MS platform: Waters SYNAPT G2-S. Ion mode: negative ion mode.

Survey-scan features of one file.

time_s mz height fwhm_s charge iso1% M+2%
555 353.195 4.9e2 49 - - -
555 398.881 3.3e2 81 - - -
555 354.825 1.9e2 73 - - -
555 462.871 1.9e2 37 - - -
559 407.181 1.6e3 45 1 26 -
559 160.935 3.7e2 37 - - -
559 176.894 3.6e2 78 - - -
559 464.870 2.8e2 53 - - -
559 475.168 2.1e2 37 - - -
564 104.954 7.3e2 57 - - -
564 429.275 7.2e2 33 - - -
564 766.755 6.9e2 45 - - -
564 326.899 6.6e2 49 - - -
564 272.881 5.3e2 60 - - -
564 177.902 5.3e2 73 - - -
564 195.904 5.0e2 77 - - -
564 190.927 5.0e2 130 - - -
564 294.827 4.9e2 37 - - -
564 479.109 4.7e2 28 - - -
564 309.149 4.4e2 44 - - -
564 578.859 4.0e2 57 - - -
564 172.957 3.5e2 48 - - -
564 165.041 3.5e2 52 - - -
564 421.219 3.0e2 20 - - -
564 820.712 2.3e2 53 - - -
564 818.697 2.0e2 40 - - -
567 724.856 5.6e2 25 - - -
567 264.930 4.9e2 28 - - -
567 662.817 4.6e2 85 - - -
567 121.029 4.3e2 80 - - -
567 834.740 4.3e2 77 - - -
567 772.702 3.2e2 28 - - -
567 468.811 3.1e2 33 - - -
567 596.830 3.0e2 85 - - -
567 682.798 2.8e2 57 - - -
567 780.730 2.5e2 40 - - -
567 107.050 2.3e2 33 - - -
567 532.857 2.2e2 25 - - -
572 216.852 1.6e3 32 - - -
572 206.896 1.4e3 73 - - -
572 114.934 1.1e3 57 - - -
572 199.850 7.2e2 53 - - -
572 714.743 7.2e2 49 - - -
572 394.886 7.2e2 45 - - -
572 630.785 6.1e2 85 - - -
572 154.947 4.9e2 73 - - -
572 782.721 4.6e2 48 1 54 -
572 209.078 4.5e2 28 - - -
572 614.811 4.4e2 65 - - -
572 750.782 3.7e2 32 - - -
572 704.719 3.2e2 77 - - -
572 800.704 3.2e2 24 - - -
572 378.749 2.8e2 40 - - -
572 272.817 2.6e2 42 - - -
572 774.775 2.5e2 93 - - -
572 530.858 2.1e2 37 - - -
575 410.855 1.1e3 57 - - -
575 426.828 9.5e2 52 - - -
575 377.268 9.2e2 49 1 34 -
575 562.799 7.5e2 57 - - -
575 594.833 6.8e2 48 - - -
575 332.840 5.6e2 49 - - -
575 184.915 4.7e2 100 - - -
575 368.792 4.1e2 45 - - -
575 452.752 3.8e2 42 - - -
575 217.852 3.8e2 37 - - -
575 384.765 3.3e2 77 - - -
575 824.696 2.8e2 28 - - -
575 798.791 2.7e2 73 - - -
575 196.868 2.6e2 40 - - -
575 808.736 2.0e2 20 - - -
575 808.649 1.9e2 33 - - -
575 520.739 1.9e2 25 - - -
579 256.844 1.0e3 45 - - -
579 118.926 9.3e2 40 - - -
579 546.826 6.8e2 49 - - -
579 264.854 5.7e2 60 - - -
579 300.807 5.7e2 40 - - -
579 142.928 5.0e2 121 - - -
579 772.785 4.8e2 24 - - -
579 698.766 4.8e2 45 - - -
579 400.825 4.5e2 28 - - -
579 338.203 4.5e2 44 - - -
579 840.683 3.5e2 40 - - -
579 824.716 3.5e2 24 - - -
579 236.839 3.5e2 61 - - -
579 348.814 3.5e2 65 - - -
579 538.874 3.4e2 68 - - -
579 304.825 3.2e2 32 - - -
579 772.692 2.9e2 32 - - -
579 832.737 2.9e2 77 - - -
579 240.834 2.8e2 62 - - -
579 764.755 2.7e2 57 - - -
579 296.792 2.6e2 40 - - -
579 460.859 2.6e2 37 - - -
579 316.780 2.5e2 32 - - -
579 303.196 2.3e2 72 - - -
579 632.782 2.0e2 25 - - -
584 306.820 1.5e3 60 3 31 -
584 688.817 9.6e2 40 - - -
584 416.873 9.5e2 32 - - -
584 494.812 9.4e2 49 - - -
584 478.840 6.6e2 53 - - -
584 552.770 4.5e2 33 - - -
584 730.716 4.1e2 93 - - -
584 814.676 3.9e2 52 - - -
584 376.899 3.6e2 24 - - -
584 258.914 3.4e2 97 - - -
584 652.768 3.3e2 28 - - -
584 594.736 3.3e2 90 - - -
584 558.786 3.1e2 68 - - -
584 842.693 2.9e2 57 - - -
584 468.718 2.7e2 21 - - -
584 444.884 2.6e2 33 - - -
584 788.674 2.4e2 61 - - -
584 434.185 2.4e2 45 - - -
584 392.873 2.4e2 48 - - -
584 334.919 1.9e2 28 - - -
584 543.154 1.6e2 64 - - -
587 239.834 8.2e2 68 - - -
587 578.774 6.3e2 53 - - -
587 656.873 5.2e2 133 - - -
587 170.943 4.7e2 69 - - -
587 254.807 3.0e2 57 - - -
587 430.275 3.0e2 37 - - -
587 762.658 2.9e2 32 - - -
587 416.800 2.9e2 65 - - -
587 322.794 2.5e2 85 - - -
587 621.840 2.1e2 48 - - -
592 222.839 1.2e3 60 - - -
592 358.841 1.0e3 45 - - -
592 178.050 9.4e2 161 - - -
592 374.807 8.0e2 45 - - -
592 341.139 7.0e2 25 - - -
592 416.866 6.3e2 93 - - -
592 442.798 5.8e2 48 - - -
592 646.759 5.4e2 44 - - -
592 390.778 5.2e2 20 - - -
592 782.732 5.2e2 32 - - -
592 594.746 4.7e2 40 - - -
592 526.752 3.8e2 20 - - -
592 698.777 3.4e2 28 - - -
592 228.902 2.3e2 35 - - -
596 128.928 1.3e3 209 - - -
596 312.833 9.6e2 81 - - -
596 568.818 7.7e2 35 - - -
596 284.839 5.8e2 44 - - -
596 129.975 5.5e2 120 - - -
596 321.206 4.0e2 88 - - -
596 343.868 3.2e2 20 - - -
596 338.757 3.0e2 53 - - -
596 664.812 2.5e2 21 - - -
596 610.710 2.4e2 24 - - -
596 731.714 2.3e2 33 - - -
596 586.793 2.3e2 28 - - -
600 145.923 9.7e2 108 - - -
600 290.856 8.2e2 52 - - -
600 201.857 8.2e2 33 - - -
600 100.925 5.1e2 85 - - -
600 307.820 4.3e2 53 - - -
600 432.841 4.1e2 40 - - -
600 646.841 2.8e2 25 - - -
600 458.766 2.8e2 48 - - -
600 138.910 2.8e2 57 - - -
600 220.845 2.4e2 52 - - -
600 486.864 1.6e2 33 - - -
604 510.786 7.7e2 72 - - -
604 469.895 2.1e2 48 - - -
604 432.772 2.1e2 52 - - -
604 768.687 2.1e2 23 - - -
604 736.660 2.0e2 60 - - -
607 198.863 4.6e2 60 - - -
607 238.813 4.4e2 96 - - -
607 246.036 1.9e2 52 - - -
612 500.829 7.2e2 41 - - -
612 474.831 4.6e2 88 - - -
612 239.065 3.0e2 53 - - -
612 678.697 2.9e2 33 - - -
612 526.756 2.8e2 88 - - -
616 788.746 5.5e2 53 - - -
616 223.839 4.0e2 77 - - -
616 453.918 3.3e2 23 - - -
616 134.061 3.0e2 70 - - -
620 102.932 5.3e2 105 - - -
620 500.838 4.4e2 16 - - -
620 374.813 4.0e2 60 - - -
620 816.756 3.1e2 60 - - -
620 172.956 2.0e2 36 - - -
620 380.819 1.7e2 53 - - -
624 212.909 9.1e2 148 - - -
624 348.882 8.6e2 65 - - -
624 584.786 5.7e2 65 - - -
624 146.923 4.2e2 97 - - -
624 233.970 3.7e2 192 - - -
624 433.052 3.0e2 20 - - -
624 722.765 2.9e2 32 - - -
624 491.351 2.2e2 81 - - -
624 726.695 1.4e2 28 - - -
629 333.131 1.4e3 33 - - -
629 365.135 8.4e2 48 1 27 -
629 814.671 3.0e2 33 - - -
629 295.156 2.5e2 23 - - -
629 758.802 2.2e2 28 - - -
629 224.997 2.0e2 101 - - -
629 202.881 1.8e2 16 - - -
632 141.923 6.9e2 144 - - -
632 328.806 5.0e2 109 - - -
632 778.721 4.0e2 97 - - -
632 470.888 4.0e2 80 - - -
632 756.722 3.0e2 52 - - -
632 510.867 2.9e2 32 - - -
632 460.857 2.6e2 40 - - -
632 732.796 2.0e2 43 - - -
635 610.804 6.5e2 81 - - -
635 748.766 4.8e2 40 - - -
635 746.778 4.1e2 36 - - -
635 720.753 3.7e2 28 - - -
635 694.760 3.7e2 101 - - -
635 442.801 3.6e2 45 - - -
635 184.863 3.4e2 88 - - -
635 558.794 2.9e2 28 - - -
635 324.887 2.7e2 65 - - -
635 790.746 2.6e2 125 - - -
635 646.842 2.3e2 25 - - -
635 730.704 2.0e2 45 - - -
635 313.832 1.9e2 40 - - -
635 318.950 1.8e2 28 - - -
635 484.788 1.5e2 23 - - -
640 280.895 6.4e2 113 - - -
640 187.096 4.4e2 185 - - -
640 326.183 2.8e2 53 - - -
640 448.812 2.4e2 43 - - -
640 326.898 2.2e2 77 - - -
640 728.714 2.1e2 32 - - -
640 228.900 1.8e2 60 - - -
644 244.974 3.0e2 36 - - -
648 308.916 3.1e2 45 - - -
648 213.036 2.5e2 28 - - -
648 664.814 2.1e2 91 - - -
648 636.729 2.0e2 28 - - -
648 166.954 1.6e2 23 - - -
652 364.855 5.4e2 51 - - -
652 376.901 3.4e2 25 - - -
652 554.841 2.4e2 40 - - -
652 724.862 2.0e2 56 - - -
652 836.671 1.8e2 45 - - -
657 406.850 3.7e2 28 - - -
657 605.864 3.1e2 72 - - -
657 177.902 3.0e2 56 - - -
657 670.751 2.5e2 32 - - -
657 705.797 2.4e2 43 - - -
660 353.196 3.1e2 104 - - -
660 738.742 2.8e2 137 - - -
660 528.846 2.5e2 108 - - -
660 714.748 2.0e2 40 - - -
660 732.803 1.4e2 20 - - -
664 516.810 3.7e2 25 - - -
664 101.941 2.6e2 56 - - -
664 404.260 2.0e2 33 - - -
664 176.894 1.9e2 45 - - -
664 794.773 1.5e2 45 - - -
668 101.934 1.2e3 169 - - -
668 780.723 3.8e2 36 - - -
668 453.919 3.7e2 132 - - -
668 296.869 3.5e2 101 - - -
668 788.731 3.1e2 41 - - -
668 448.826 2.5e2 76 - - -
668 318.949 2.3e2 73 - - -
672 360.971 3.0e2 32 - - -
672 782.725 3.0e2 45 - - -
672 172.942 1.7e2 16 - - -
677 668.746 5.4e2 28 - - -
677 600.768 3.3e2 84 - - -
677 752.703 2.7e2 56 - - -
677 185.006 2.6e2 32 - - -
677 832.727 2.3e2 40 - - -
680 333.922 2.2e2 16 - - -
680 374.819 1.4e2 32 - - -
685 385.933 5.0e2 101 - - -
685 846.700 3.1e2 25 - - -
685 476.830 3.1e2 73 - - -
685 410.851 2.8e2 33 - - -
685 714.738 2.1e2 33 - - -
685 142.996 2.0e2 64 - - -
685 118.932 1.3e2 36 - - -
685 662.726 1.2e2 36 - - -
688 292.983 5.2e2 36 - - -
688 594.827 5.0e2 40 - - -
688 299.145 4.8e2 28 - - -
688 142.925 4.4e2 41 - - -
688 502.840 3.1e2 33 - - -
688 722.758 2.7e2 61 - - -
688 168.988 2.6e2 51 - - -
688 848.694 2.3e2 20 - - -
692 834.739 2.5e2 73 - - -
692 741.832 1.8e2 23 - - -
696 432.842 7.4e2 80 - - -
696 469.894 5.0e2 56 - - -
696 212.001 2.4e2 49 - - -
696 137.892 2.3e2 53 - - -
696 578.854 2.2e2 48 - - -
696 428.954 1.9e2 73 - - -
696 737.742 1.5e2 33 - - -
700 349.906 2.6e2 25 - - -
700 296.886 1.7e2 45 - - -
705 333.920 2.6e2 28 - - -
705 198.862 1.9e2 48 - - -
705 244.973 1.8e2 48 - - -
705 492.807 1.8e2 28 - - -
708 360.969 4.2e2 64 - - -
708 814.761 4.2e2 161 - - -
708 773.778 4.1e2 51 - - -
708 470.883 3.5e2 40 - - -
708 746.768 3.4e2 12 - - -
708 710.746 3.2e2 40 - - -
708 754.716 3.1e2 136 - - -
708 491.352 2.9e2 32 - - -
708 728.704 2.6e2 64 - - -
708 386.932 2.0e2 71 - - -
708 836.681 1.5e2 28 - - -
713 381.225 1.6e3 28 1 26 -
713 312.166 8.7e2 45 - - -
713 830.730 4.9e2 32 - - -
713 569.823 2.3e2 36 - - -
713 618.745 2.2e2 36 - - -
713 256.903 2.0e2 48 - - -
713 686.732 1.6e2 45 - - -
716 544.820 4.2e2 32 - - -
716 516.801 4.2e2 104 - - -
716 726.714 2.8e2 97 - - -
716 664.859 2.5e2 23 - - -
716 602.775 2.4e2 41 - - -
720 490.805 4.2e2 81 - - -
720 142.928 3.2e2 81 - - -
725 653.789 2.4e2 45 - - -
725 742.681 2.0e2 53 - - -
725 179.054 1.8e2 28 - - -
728 296.867 2.8e2 28 - - -
728 838.685 2.6e2 36 - - -
728 569.833 2.1e2 45 - - -
728 773.789 2.1e2 96 - - -
728 376.942 2.0e2 28 - - -
728 763.756 1.9e2 56 - - -
733 406.848 5.2e2 40 - - -
733 389.156 4.4e2 16 - - -
733 250.143 2.3e2 40 - - -
733 646.760 2.3e2 61 - - -
733 180.923 2.0e2 48 - - -
733 349.902 2.0e2 28 - - -
733 630.782 1.9e2 21 - - -
733 172.940 1.5e2 36 - - -
736 324.887 4.3e2 32 - - -
736 486.866 4.2e2 48 - - -
736 574.768 2.1e2 28 - - -
736 724.857 1.9e2 81 - - -
736 585.804 1.7e2 61 - - -
736 674.852 1.6e2 36 - - -
741 474.834 7.5e2 96 - - -
741 355.154 4.7e2 97 1 33 -
741 705.795 4.4e2 28 - - -
741 151.012 2.9e2 169 - - -
741 684.732 2.3e2 84 - - -
741 580.901 1.9e2 33 - - -
741 714.828 1.7e2 23 - - -
741 690.811 1.7e2 20 - - -
741 409.303 1.7e2 69 - - -
744 644.751 3.5e2 73 - - -
744 818.726 3.0e2 45 - - -
744 794.699 2.8e2 96 - - -
744 814.679 1.8e2 28 - - -
744 417.877 1.7e2 32 - - -
748 804.734 5.9e2 23 - - -
748 376.899 3.3e2 64 - - -
748 637.813 3.1e2 104 - - -
748 796.692 2.8e2 154 - - -
748 340.862 2.2e2 48 - - -
748 807.725 1.9e2 32 - - -
753 348.880 6.5e2 48 - - -
753 213.014 5.4e2 93 - - -
753 537.881 3.8e2 53 - - -
753 338.862 3.7e2 129 - - -
753 312.832 2.9e2 41 - - -
753 353.210 2.4e2 73 - - -
753 448.815 2.3e2 35 - - -
753 784.741 1.9e2 45 - - -
753 166.955 1.7e2 36 - - -
753 781.727 1.6e2 25 - - -
753 528.888 1.6e2 28 - - -
756 307.191 4.5e2 68 - - -
756 292.987 4.0e2 32 - - -
756 408.846 3.0e2 124 - - -
756 847.736 2.5e2 23 - - -
756 836.674 2.2e2 32 - - -
761 237.943 4.4e2 81 - - -
761 196.023 3.1e2 124 - - -
761 600.776 2.7e2 53 - - -
761 376.943 2.3e2 36 - - -
761 172.957 2.1e2 20 - - -
761 492.354 1.8e2 40 - - -
764 157.011 9.3e2 157 - - -
